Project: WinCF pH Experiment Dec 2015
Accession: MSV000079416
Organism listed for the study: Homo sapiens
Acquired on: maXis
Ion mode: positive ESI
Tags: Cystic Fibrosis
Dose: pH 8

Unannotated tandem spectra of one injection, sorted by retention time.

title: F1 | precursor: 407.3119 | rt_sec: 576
#mass/charge  RelativeIntensity
124.0888  18
124.9971  18
149.0213  14
153.1655  20
181.0281  16
184.0727  100
186.2164  14
193.1677  15
198.0584  25
207.1380  15
214.2547  26
250.1796  21
264.2635  41
264.3097  21
265.2694  23
296.3396  14
338.3424  18
387.3694  17

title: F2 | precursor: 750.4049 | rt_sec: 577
#mass/charge  RelativeIntensity
183.2090  2
184.0708  100
185.0742  7
186.0741  2
231.0942  2
413.2620  8
413.3382  2
508.5558  2
605.5428  2
606.5509  4
611.5436  3
699.2849  2
709.3809  18
710.3785  11
711.3810  11
712.3801  7
747.5919  3
747.8657  2

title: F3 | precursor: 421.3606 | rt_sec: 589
#mass/charge  RelativeIntensity
123.1163  23
146.9850  12
149.0164  21
161.1370  20
184.0681  17
197.1278  13
201.2380  12
251.0775  100
252.0807  21
256.2978  12
305.1477  13
308.1508  13
309.1573  30
329.1612  12
350.1948  26
375.2463  16
379.2155  12
383.1667  14

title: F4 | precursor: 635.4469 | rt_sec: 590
#mass/charge  RelativeIntensity
110.0685  16
124.0897  16
125.0709  15
127.0865  14
130.0989  15
132.0997  14
264.2624  31
265.0988  16
286.3106  31
310.3090  17
477.3636  17
508.5398  21
515.4045  26
573.4183  14
575.4228  20
576.4249  14
633.4408  20
635.4441  100

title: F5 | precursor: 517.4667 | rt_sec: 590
#mass/charge  RelativeIntensity
125.1317  13
140.1399  11
166.0980  12
225.1613  14
264.2643  12
276.1652  13
317.2462  12
389.3398  12
399.3988  12
459.2322  11
459.3343  15
473.3520  13
473.4471  12
514.3856  13
515.1704  12
515.2155  13
515.3986  14
517.4684  100

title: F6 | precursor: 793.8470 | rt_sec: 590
#mass/charge  RelativeIntensity
98.9857  8
111.1138  8
164.0056  22
184.0710  90
185.0685  15
187.1479  9
286.3030  7
354.3723  8
508.5444  100
509.5476  26
510.5442  7
542.4881  7
605.5384  10
606.5508  14
649.5116  8
655.5593  8
723.5001  7
737.4781  8

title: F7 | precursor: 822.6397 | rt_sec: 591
#mass/charge  RelativeIntensity
97.0629  7
115.1522  9
117.0865  7
125.0005  13
164.0127  7
179.1819  7
184.0717  100
185.0718  28
186.0752  16
306.9876  6
403.3538  10
495.3842  7
756.5623  9
761.5796  7
766.5386  8
766.5794  8
819.5218  9
822.6336  13

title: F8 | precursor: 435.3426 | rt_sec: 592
#mass/charge  RelativeIntensity
98.9852  100
123.1188  63
133.1023  56
135.1144  64
169.0497  74
182.0727  66
184.0712  58
214.2490  57
242.2752  61
249.2654  72
280.3003  56
285.1841  61
317.2037  58
322.3618  65
366.3805  57
373.2388  68
374.3034  90
376.3678  58

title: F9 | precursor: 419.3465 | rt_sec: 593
#mass/charge  RelativeIntensity
148.0836  8
149.0219  14
225.0740  9
238.0698  8
239.0954  8
251.0786  100
252.0842  20
253.1219  9
265.2715  9
272.2873  9
289.1525  10
292.1418  13
302.2792  9
308.1458  16
309.1582  22
331.2421  10
350.1942  34
417.3027  9

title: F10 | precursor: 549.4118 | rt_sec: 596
#mass/charge  RelativeIntensity
132.1088  14
282.3130  29
363.1724  17
419.2337  23
487.3710  25
489.3902  43
492.5521  15
493.5436  37
497.2783  23
503.3984  13
504.4605  13
508.5435  100
509.5486  40
510.5469  26
530.5023  14
547.4005  28
547.5535  17
549.4040  39

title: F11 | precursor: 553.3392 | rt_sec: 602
#mass/charge  RelativeIntensity
174.1482  7
226.2462  6
256.2622  5
270.2807  6
282.2737  9
282.3116  12
283.3127  7
309.2749  6
441.2142  11
492.5451  14
493.5458  6
497.2766  100
498.2790  25
508.5443  20
509.5471  9
550.4113  6
551.5918  6
551.6310  8

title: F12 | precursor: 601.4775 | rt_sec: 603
#mass/charge  RelativeIntensity
95.0592  11
97.0783  13
98.0699  11
131.0459  11
258.2760  11
264.2670  12
321.2355  100
323.2971  11
339.3259  11
350.2892  13
374.3180  12
376.3400  12
509.5535  19
569.5705  12
598.4706  11
599.4949  16
599.6262  15
601.4786  91

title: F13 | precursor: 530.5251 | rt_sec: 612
#mass/charge  RelativeIntensity
95.0868  13
109.0984  10
119.0864  6
124.0861  6
143.0656  6
160.1237  6
268.2990  6
291.1936  7
352.3561  11
353.3540  9
392.3570  6
398.3606  12
399.3661  6
473.3836  9
485.4434  9
528.4286  7
528.5486  32
530.5228  100

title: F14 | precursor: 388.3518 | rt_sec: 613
#mass/charge  RelativeIntensity
106.0799  75
111.0485  57
134.0900  100
149.0230  59
150.0297  77
165.1101  71
199.1504  82
207.0974  80
215.1473  84
219.1401  55
241.2082  95
250.1004  61
277.1168  54
291.2311  72
303.2885  59
318.2021  72
348.3236  74
368.2235  67

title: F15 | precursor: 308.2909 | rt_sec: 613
#mass/charge  RelativeIntensity
95.0869  8
111.0653  11
118.0605  9
131.0845  10
137.0946  8
141.1297  11
153.0889  10
153.9337  8
177.0113  9
180.0740  8
183.0876  11
188.0977  8
191.0236  12
207.1215  10
212.2326  8
231.0938  7
250.0689  11
308.2893  100

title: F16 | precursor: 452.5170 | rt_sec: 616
#mass/charge  RelativeIntensity
95.0849  7
124.0843  7
150.1300  8
184.0713  7
187.0332  14
226.2478  19
228.2659  14
235.1343  7
250.2614  7
254.2846  11
258.2816  7
290.1439  8
296.3377  7
408.2155  7
408.4498  7
450.4093  14
450.4990  12
452.5158  100

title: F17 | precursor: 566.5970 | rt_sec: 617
#mass/charge  RelativeIntensity
109.1029  23
123.1185  27
137.0368  22
149.1305  22
165.1565  19
282.2797  36
282.3112  47
283.2570  20
286.3017  56
425.3987  26
503.4397  68
504.4474  98
508.5379  22
509.5417  21
522.5902  24
563.4582  94
564.4719  100
564.6037  33

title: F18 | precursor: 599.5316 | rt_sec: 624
#mass/charge  RelativeIntensity
113.0569  18
124.0835  25
183.1658  19
255.2832  30
283.3168  19
286.3072  22
289.3009  20
304.2625  19
311.2921  100
312.2855  29
317.2504  19
371.3473  20
428.3595  20
464.5392  19
480.5085  51
492.5397  29
555.4734  20
597.5154  24

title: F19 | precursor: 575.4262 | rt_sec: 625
#mass/charge  RelativeIntensity
97.1078  12
124.0886  13
220.9984  12
221.2200  12
242.9375  12
282.3110  15
455.3747  14
515.4049  38
516.4034  21
517.4188  36
529.4310  14
531.5267  15
535.2333  26
537.2327  22
572.5425  12
572.5793  18
573.4509  17
575.4228  100

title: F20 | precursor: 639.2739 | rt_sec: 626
#mass/charge  RelativeIntensity
147.1155  25
189.1664  12
197.1276  12
215.1386  18
223.0457  33
224.0520  12
271.2035  31
272.2063  20
279.1109  100
280.1157  24
281.1307  16
286.3092  12
335.1745  43
415.0190  21
508.5419  68
509.5439  30
527.1476  12
639.2766  31

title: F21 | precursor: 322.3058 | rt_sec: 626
#mass/charge  RelativeIntensity
110.0601  7
120.0802  6
125.0800  5
130.0553  5
136.0698  4
158.0974  6
191.0864  4
222.1754  4
228.1052  7
236.1952  6
239.1066  5
240.1180  5
280.1526  6
281.7954  5
282.3163  5
320.3079  7
320.7741  5
322.3058  100

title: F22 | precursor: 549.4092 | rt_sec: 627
#mass/charge  RelativeIntensity
179.1412  19
254.2764  36
268.2963  44
282.3087  51
464.5103  22
488.4134  22
489.3910  63
490.3919  33
491.4124  20
492.5428  98
493.5521  40
508.5442  100
509.5466  87
510.5485  32
532.5331  28
547.4004  24
547.4365  32
549.4069  86

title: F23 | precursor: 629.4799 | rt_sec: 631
#mass/charge  RelativeIntensity
105.0676  13
109.1014  12
122.0993  13
123.0914  30
124.0839  33
125.0701  15
156.9960  13
176.1673  12
206.0475  16
233.0945  15
251.1251  13
281.0645  14
313.2846  17
316.8974  13
581.9436  13
627.4400  26
627.5756  16
629.4795  100

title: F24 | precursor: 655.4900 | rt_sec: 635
#mass/charge  RelativeIntensity
194.0914  16
211.2041  20
252.2632  29
264.2650  100
265.2710  57
282.2764  36
286.3087  20
300.2878  15
332.2918  16
339.2824  15
368.2127  15
397.4263  15
415.2661  17
455.2880  16
605.6135  20
616.5955  18
630.7699  16
655.4943  86

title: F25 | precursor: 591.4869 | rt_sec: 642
#mass/charge  RelativeIntensity
264.2659  79
282.2798  25
308.2908  20
310.3082  47
311.3098  15
327.3336  15
469.4330  18
480.5076  37
529.4226  56
529.4572  49
531.4413  49
531.4710  41
532.4491  21
532.4793  19
588.4651  28
589.4488  51
589.5610  30
591.4946  100

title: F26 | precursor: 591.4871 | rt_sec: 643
#mass/charge  RelativeIntensity
111.0885  25
264.2669  97
264.3320  22
308.2945  26
309.3047  22
310.3063  27
327.3356  32
472.4282  29
481.5148  30
529.4255  41
530.4147  23
531.4397  39
531.4739  54
532.4439  23
588.4667  46
589.4410  91
589.4752  74
591.4920  100

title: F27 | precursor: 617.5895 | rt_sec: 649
#mass/charge  RelativeIntensity
307.3049  10
308.2945  18
309.2929  14
315.0508  17
316.0591  11
321.2381  10
325.3160  16
333.0628  33
335.3359  15
336.3259  19
353.3521  14
354.3520  13
521.2209  100
522.2274  28
523.2214  40
557.4514  16
615.5034  17
615.5731  13

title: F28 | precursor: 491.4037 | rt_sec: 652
#mass/charge  RelativeIntensity
112.0858  68
123.1137  57
150.1344  56
165.1152  76
166.0796  61
219.0576  56
239.2300  54
242.2818  86
254.2802  54
263.0886  63
268.2926  59
271.3164  59
321.2520  62
337.1284  54
444.3378  54
461.4586  55
488.5161  69
491.4060  100

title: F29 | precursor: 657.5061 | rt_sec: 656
#mass/charge  RelativeIntensity
123.1184  8
181.1617  9
199.1677  8
206.0549  8
226.9516  8
264.2656  8
305.3213  8
375.2461  8
445.3786  9
445.4919  9
461.1607  9
522.8785  9
523.6016  9
538.5962  8
636.6604  8
639.6032  8
655.6628  12
657.5037  100

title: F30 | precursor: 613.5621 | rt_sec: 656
#mass/charge  RelativeIntensity
111.1137  10
120.0911  11
140.1422  13
166.0958  11
183.2090  11
207.1293  12
282.3122  13
308.2964  15
314.2786  11
325.3182  12
336.3242  18
353.3512  10
428.3557  11
480.5083  19
492.5573  17
534.4565  12
557.4525  16
613.5619  100

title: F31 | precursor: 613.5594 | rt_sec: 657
#mass/charge  RelativeIntensity
123.1085  15
179.1785  17
193.1863  15
282.3148  23
286.3074  55
308.2921  20
335.3364  14
336.3177  18
347.3555  14
396.4389  14
480.5151  17
482.5235  21
494.5154  16
546.4863  14
556.4891  14
570.5472  15
611.4880  15
613.5607  100

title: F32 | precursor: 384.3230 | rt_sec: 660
#mass/charge  RelativeIntensity
125.0961  7
134.0627  7
134.1064  7
135.1166  8
162.0518  8
175.0941  7
187.0946  7
199.0387  10
243.1392  8
294.2795  7
296.3292  9
296.3566  7
297.3293  8
325.3312  8
327.2236  7
338.3723  7
382.4359  9
384.3233  100

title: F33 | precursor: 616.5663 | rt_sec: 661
#mass/charge  RelativeIntensity
203.1749  19
262.2536  10
308.2947  19
325.3188  12
336.3253  15
337.3272  19
353.3595  11
354.3600  13
484.5560  10
499.4496  11
557.4528  19
557.4918  10
558.4443  11
559.4815  18
613.4771  10
613.5577  45
614.5788  23
616.5662  100

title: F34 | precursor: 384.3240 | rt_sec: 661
#mass/charge  RelativeIntensity
109.0762  11
159.1174  11
172.1686  12
180.1816  12
187.1414  12
203.1749  11
208.1382  13
228.2269  14
251.0740  10
255.0523  17
270.2709  11
297.1895  11
326.3548  11
338.2955  17
382.2848  11
382.4032  12
382.4389  16
384.3266  100

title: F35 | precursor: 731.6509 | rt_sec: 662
#mass/charge  RelativeIntensity
139.0949  7
183.2069  6
184.0719  100
185.0722  10
315.1436  6
338.2846  5
489.4970  8
501.5147  6
591.5380  11
592.5331  8
593.2856  7
633.5760  6
659.5317  7
729.5275  11
729.5673  10
729.6124  7
729.6877  6
731.6438  14

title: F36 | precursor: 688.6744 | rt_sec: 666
#mass/charge  RelativeIntensity
105.0730  32
119.0888  41
123.1179  42
125.0982  34
168.1743  26
171.1365  34
179.0779  29
179.1736  29
219.1756  27
245.1143  30
431.4756  30
466.5313  29
475.2563  30
490.4622  28
629.4543  39
686.5353  36
686.6376  29
688.6714  100

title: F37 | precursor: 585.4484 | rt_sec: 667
#mass/charge  RelativeIntensity
96.9219  6
109.0995  11
111.1154  13
118.0888  6
123.1140  6
124.0852  6
125.1304  9
147.0403  6
153.1605  8
169.1944  7
282.3082  8
284.8148  6
333.1732  7
529.3810  6
582.5612  8
582.6001  9
583.4998  17
585.4476  100

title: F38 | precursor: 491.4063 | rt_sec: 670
#mass/charge  RelativeIntensity
124.0866  44
158.9618  36
209.1343  37
223.2030  36
242.2506  40
242.2796  78
266.2396  41
270.3095  58
271.3209  50
281.2833  44
291.1744  37
431.3776  35
444.3855  42
450.2550  45
472.8466  35
489.4220  100
489.5110  35
491.4082  65

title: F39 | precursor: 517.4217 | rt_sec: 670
#mass/charge  RelativeIntensity
134.1066  43
137.0602  42
138.0651  38
177.1310  35
179.0730  39
195.0041  40
241.2677  49
244.9998  38
277.0979  38
284.9057  37
291.1235  38
313.1559  51
325.1472  36
514.5341  54
515.3575  40
515.4474  100
515.5239  77
515.5511  67

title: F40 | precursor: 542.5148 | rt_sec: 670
#mass/charge  RelativeIntensity
96.0823  7
123.1142  7
254.2800  21
255.2847  16
282.3127  20
283.2626  100
283.3168  27
284.2649  30
284.3089  7
286.3084  14
287.3079  13
459.3105  10
493.5529  64
521.5820  19
522.5876  11
539.5953  95
539.7086  8
540.5957  45

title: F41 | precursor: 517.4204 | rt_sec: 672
#mass/charge  RelativeIntensity
95.0637  58
138.1020  51
147.1124  51
207.1204  68
219.0637  49
233.1939  61
264.2526  54
267.2843  54
306.1689  51
344.1623  54
349.1219  49
457.3981  85
459.4130  55
499.5644  71
514.5317  100
515.4465  62
515.4935  50
515.5300  97

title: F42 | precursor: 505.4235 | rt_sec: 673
#mass/charge  RelativeIntensity
124.0867  34
130.1622  35
178.1319  30
179.0937  29
228.2333  46
238.2411  30
242.2901  41
249.2429  36
254.2708  32
256.2645  58
281.2869  32
284.2865  71
352.3872  31
457.3258  30
492.5376  34
502.5131  30
503.4055  100
503.5261  88

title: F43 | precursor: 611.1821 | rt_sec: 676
#mass/charge  RelativeIntensity
147.0631  13
221.0815  32
239.0921  23
266.9962  14
281.0464  14
282.3128  15
285.0090  27
286.0092  11
286.3057  13
299.0567  18
355.0675  100
356.0679  27
357.0595  31
359.0293  12
415.0324  14
417.0194  11
419.0014  11
492.5457  12

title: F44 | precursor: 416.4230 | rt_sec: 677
#mass/charge  RelativeIntensity
110.1040  9
134.0674  6
148.0764  6
149.0748  5
162.0425  9
166.1186  7
167.0679  6
167.1348  7
172.0848  6
182.1023  8
196.0882  5
214.2508  6
231.1670  8
243.2324  8
330.3022  9
371.2368  10
376.1867  7
416.4220  100

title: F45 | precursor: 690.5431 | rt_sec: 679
#mass/charge  RelativeIntensity
93.0686  7
124.0836  6
167.0990  7
239.0866  10
242.2446  6
277.1180  6
283.2273  6
511.5634  8
512.5486  7
524.6085  7
560.4971  17
561.5009  8
561.5261  7
562.5132  6
643.5957  6
687.6595  7
688.6712  37
690.5428  100

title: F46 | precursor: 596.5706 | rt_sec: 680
#mass/charge  RelativeIntensity
161.0238  27
196.0411  21
216.0531  25
254.2863  33
264.2664  50
265.2662  27
282.2799  26
286.3084  22
310.3151  45
311.2948  100
311.3300  38
327.3336  28
342.2926  28
482.5271  28
492.5516  56
558.5414  26
576.6447  23
594.6558  25

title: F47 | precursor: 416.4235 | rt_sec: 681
#mass/charge  RelativeIntensity
101.0715  4
108.0426  4
120.0805  4
124.0890  6
132.0954  4
141.1209  5
166.0574  4
175.1445  4
264.2714  5
287.1587  5
302.2798  4
321.2036  4
349.1531  4
374.2234  4
375.1277  6
414.3181  5
414.4292  4
416.4237  100

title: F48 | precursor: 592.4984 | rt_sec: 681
#mass/charge  RelativeIntensity
97.1061  18
125.1342  17
264.2662  25
282.2816  34
286.3091  27
308.2948  20
310.3119  100
311.3079  27
327.3317  39
466.5484  22
492.5619  28
529.4544  22
531.4725  53
532.4730  29
590.5126  28
590.5712  42
590.6227  20
592.4971  63

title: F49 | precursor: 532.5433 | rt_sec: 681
#mass/charge  RelativeIntensity
111.0910  19
125.1364  22
181.0873  23
197.1114  22
218.1270  21
231.0949  20
238.2574  19
239.1266  19
252.2723  20
258.2754  24
284.1683  19
414.4009  21
416.3051  26
471.4206  27
518.4933  26
529.5640  25
530.5305  33
532.5502  100

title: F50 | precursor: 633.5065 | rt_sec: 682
#mass/charge  RelativeIntensity
95.0582  11
124.0845  11
241.2185  11
264.2684  17
282.2780  21
299.2630  11
342.2964  14
513.4634  11
536.5814  12
562.5031  15
571.4657  24
573.4921  16
574.3558  10
591.5822  12
631.1213  11
631.4861  31
631.5889  17
633.5063  100

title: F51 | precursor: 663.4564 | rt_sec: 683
#mass/charge  RelativeIntensity
124.0862  64
125.0808  17
130.1627  16
282.2732  26
283.2909  13
294.2426  14
439.2003  13
495.2640  46
496.2698  26
551.3279  100
552.3297  73
581.6443  14
607.3909  53
607.4684  14
608.3951  23
660.5345  30
660.6329  17
661.5361  49

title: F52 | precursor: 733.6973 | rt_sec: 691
#mass/charge  RelativeIntensity
124.1010  11
125.0218  11
139.1627  11
184.0984  100
307.3096  11
551.4100  12
607.4772  18
664.5726  12
671.6070  13
671.6796  12
688.5743  13
689.5599  22
690.5516  15
729.7186  16
730.7275  11
731.6636  36
731.7557  23
733.6930  37

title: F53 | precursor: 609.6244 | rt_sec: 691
#mass/charge  RelativeIntensity
90.9923  15
132.1184  12
147.1424  13
153.1519  13
173.1427  13
180.1099  14
219.2035  12
264.3071  23
267.0429  15
342.2559  13
469.5088  13
495.3756  13
531.6050  13
539.5510  13
554.6688  14
606.5833  17
607.5219  12
609.6222  100

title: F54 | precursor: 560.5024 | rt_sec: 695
#mass/charge  RelativeIntensity
123.0815  4
124.0878  6
205.1009  4
277.2576  5
280.2652  6
282.2784  11
287.3041  4
298.2877  4
300.3091  4
306.2752  9
309.2920  4
323.3032  4
424.2858  4
516.5199  5
557.5776  10
558.5107  8
558.5568  41
560.5016  100

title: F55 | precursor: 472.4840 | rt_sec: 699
#mass/charge  RelativeIntensity
105.0363  10
109.1007  6
116.0689  8
172.1131  14
193.0099  7
193.0956  9
251.1171  10
258.2776  8
259.2338  7
345.2808  9
346.1938  6
363.3117  9
394.3448  8
402.4353  7
469.3786  7
469.5448  14
470.3747  48
472.4851  100

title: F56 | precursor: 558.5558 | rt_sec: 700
#mass/charge  RelativeIntensity
124.0853  12
153.0915  11
181.0813  20
270.2666  18
282.2763  11
283.2733  10
288.2570  11
291.1194  12
305.3043  13
306.2748  16
311.2863  11
323.3086  20
369.3502  11
420.3493  12
460.4434  11
541.5709  12
556.5790  29
558.5579  100

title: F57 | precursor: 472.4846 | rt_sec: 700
#mass/charge  RelativeIntensity
90.9878  9
122.0926  7
141.0920  7
147.1149  6
162.0466  8
165.1256  7
206.8888  6
243.0521  7
265.1729  7
286.3026  8
357.2120  12
409.3522  7
414.4520  7
430.3326  7
469.3719  7
469.5435  15
470.3758  39
472.4835  100

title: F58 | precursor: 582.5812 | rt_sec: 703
#mass/charge  RelativeIntensity
95.0873  15
122.1031  17
124.0890  16
145.1042  15
193.1212  15
239.2435  19
280.2577  15
286.3044  17
298.3096  39
299.3044  14
311.2909  18
316.3128  17
492.5513  25
520.5760  16
521.5839  20
580.3580  19
580.6046  15
582.5759  100

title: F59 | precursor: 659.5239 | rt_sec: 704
#mass/charge  RelativeIntensity
124.0845  32
166.0984  16
179.1184  26
221.1321  22
261.1942  23
268.3005  19
297.2615  17
326.2112  17
363.2563  19
478.5446  17
510.5481  20
510.5795  16
599.5008  45
600.5016  17
657.5071  41
657.5822  25
658.0010  16
659.5226  100

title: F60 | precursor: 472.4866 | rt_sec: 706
#mass/charge  RelativeIntensity
148.9804  6
162.9975  6
172.1086  6
176.0665  6
262.2264  5
269.1054  5
286.3048  6
298.3043  5
299.1943  5
375.1432  5
403.4025  6
429.3243  5
467.1667  6
469.5357  6
470.3197  11
470.3745  19
470.5502  8
472.4869  100

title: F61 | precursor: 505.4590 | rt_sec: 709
#mass/charge  RelativeIntensity
103.1204  29
125.0810  29
165.1647  29
218.9207  28
254.2436  30
256.2621  100
270.3072  27
282.2450  35
307.2568  30
337.1341  30
359.1836  30
371.0234  30
488.3667  34
488.4370  29
492.5509  30
503.3972  45
503.4481  29
505.4564  43

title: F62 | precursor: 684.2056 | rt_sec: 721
#mass/charge  RelativeIntensity
148.0826  23
196.1251  20
221.0842  28
225.0427  29
295.1045  24
299.0550  29
301.0582  18
341.0208  51
355.0670  100
356.0670  37
357.0627  58
359.0275  82
400.9804  23
429.0890  49
430.0888  31
615.4927  70
616.5085  24
681.6255  27

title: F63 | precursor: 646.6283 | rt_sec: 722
#mass/charge  RelativeIntensity
95.0875  13
111.0577  16
252.2687  18
264.2677  100
270.2519  14
282.2802  52
284.2863  19
352.3671  13
527.4686  12
536.5721  22
585.4916  18
587.4989  13
587.5409  22
588.5131  15
643.5526  14
644.6117  16
644.7028  13
646.6318  46

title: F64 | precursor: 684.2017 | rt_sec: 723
#mass/charge  RelativeIntensity
124.0856  26
149.0419  29
221.0822  56
225.0426  59
239.0930  49
281.0474  26
341.0165  34
342.0143  25
355.0672  88
356.0708  36
359.0230  51
400.9845  25
429.0840  100
430.0908  46
431.0870  26
615.4975  46
616.4905  47
681.6212  24

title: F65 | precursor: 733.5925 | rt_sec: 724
#mass/charge  RelativeIntensity
124.0910  9
166.1007  10
184.0713  100
195.1178  9
201.0972  11
267.2753  9
293.1622  9
298.2043  11
482.5224  9
591.5354  11
671.5123  10
671.6470  11
672.5405  10
672.5804  10
672.6308  22
673.5848  17
731.6456  54
733.5866  51

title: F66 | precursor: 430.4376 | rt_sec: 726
#mass/charge  RelativeIntensity
124.0867  9
137.0718  10
158.1583  11
187.1481  10
193.1541  10
213.0103  8
223.0160  9
229.1947  10
245.0833  10
293.1351  10
327.2258  14
345.2227  9
357.2451  12
370.0621  9
383.2061  12
384.2498  9
410.4279  9
430.4387  100

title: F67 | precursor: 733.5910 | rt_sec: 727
#mass/charge  RelativeIntensity
97.0803  12
131.0869  9
152.0846  10
184.0712  100
197.1582  10
221.1430  9
313.3310  9
480.5452  9
597.6590  9
615.4878  11
667.5123  17
670.6182  12
690.0364  10
730.6032  11
731.5521  13
731.5909  24
731.6475  39
733.5935  41

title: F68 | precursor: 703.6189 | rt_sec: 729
#mass/charge  RelativeIntensity
110.1039  15
166.0963  38
184.0705  100
255.1341  18
267.1222  14
281.2494  13
283.0894  13
317.1255  14
374.1877  13
431.3975  14
482.5217  16
606.5423  21
644.6033  15
700.5754  13
701.5657  44
701.6030  38
701.6708  13
703.6210  65

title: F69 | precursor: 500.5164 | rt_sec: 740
#mass/charge  RelativeIntensity
118.0910  9
132.0996  10
148.9315  8
148.9824  10
177.1651  10
226.9499  9
241.2713  9
268.2933  8
270.3094  10
271.3203  9
296.1170  11
327.2272  11
480.4978  8
497.4170  9
497.5675  100
498.3825  13
498.5558  28
500.5182  82

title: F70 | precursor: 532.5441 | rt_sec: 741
#mass/charge  RelativeIntensity
105.0693  11
173.1455  12
207.2042  11
223.1676  10
245.1370  12
268.2985  29
270.3130  14
290.2427  11
295.1470  11
307.1764  10
311.0280  14
404.2295  11
462.1060  10
471.4519  15
529.5541  27
530.4883  16
530.5506  17
532.5437  100

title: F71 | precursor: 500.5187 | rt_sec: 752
#mass/charge  RelativeIntensity
97.1026  6
158.9625  8
165.1115  6
167.1125  7
176.0698  6
185.2230  6
191.0279  5
226.2558  6
254.2759  8
268.2973  8
269.2981  6
283.3221  6
284.0856  8
433.3390  5
497.5772  86
498.4193  6
498.5748  30
500.5197  100

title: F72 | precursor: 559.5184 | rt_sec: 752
#mass/charge  RelativeIntensity
96.0633  14
96.9244  13
135.1182  15
184.0696  11
196.9810  12
253.2625  13
255.2818  14
277.2846  13
281.2579  12
282.2788  26
307.3106  19
308.2941  20
325.3233  17
490.5670  12
556.5789  28
557.4485  16
557.5807  15
559.5178  100

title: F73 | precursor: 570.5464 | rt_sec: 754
#mass/charge  RelativeIntensity
109.1001  3
216.9164  2
253.2692  3
256.2643  3
264.2647  12
265.2690  13
266.2707  4
282.2776  7
283.2622  8
285.1161  2
311.2935  100
312.2968  23
313.3018  6
567.5569  2
567.6417  2
568.5747  3
568.6318  2
570.5472  7

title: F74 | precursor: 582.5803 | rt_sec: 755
#mass/charge  RelativeIntensity
95.0909  17
216.1315  19
241.2766  17
254.2821  27
282.3161  31
298.3072  59
299.3166  29
311.2929  31
312.3035  25
495.4459  22
520.5773  33
523.6152  18
526.5580  19
579.6546  20
580.3465  22
580.5812  35
580.5945  40
582.5778  100
